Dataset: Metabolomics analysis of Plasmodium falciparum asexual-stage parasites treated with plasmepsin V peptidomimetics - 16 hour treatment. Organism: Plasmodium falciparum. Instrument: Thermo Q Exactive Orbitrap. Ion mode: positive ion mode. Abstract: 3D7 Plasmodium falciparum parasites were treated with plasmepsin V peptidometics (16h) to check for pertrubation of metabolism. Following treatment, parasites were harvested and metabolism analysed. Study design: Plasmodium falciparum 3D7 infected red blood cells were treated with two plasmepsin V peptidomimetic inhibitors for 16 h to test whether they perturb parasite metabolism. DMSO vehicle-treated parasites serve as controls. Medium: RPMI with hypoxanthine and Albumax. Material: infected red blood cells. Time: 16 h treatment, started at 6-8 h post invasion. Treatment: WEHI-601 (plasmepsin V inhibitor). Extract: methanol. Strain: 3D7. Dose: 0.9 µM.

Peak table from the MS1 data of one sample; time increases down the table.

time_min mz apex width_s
31.51 185.042 3.8e4 11
31.51 916.795 3.6e4 9
31.54 801.812 4.9e4 22
31.58 340.338 3.7e4 10
31.58 128.938 3.7e4 8
31.62 696.819 5.3e4 13
31.62 173.080 4.5e4 28
31.62 231.185 3.9e4 7
31.66 1032.749 5.1e4 16
31.66 748.329 5.0e4 10
31.66 352.754 4.0e4 11
31.67 927.783 5.0e4 6
31.67 581.838 4.8e4 22
31.67 759.319 4.5e4 21
31.70 280.162 3.6e4 5
31.72 340.302 5.7e4 18
31.74 340.203 4.2e4 11
31.83 1011.766 5.1e4 6
31.85 1001.745 4.9e4 13
31.85 706.338 4.2e4 6
31.85 874.301 4.0e4 7
31.90 128.972 4.0e4 8
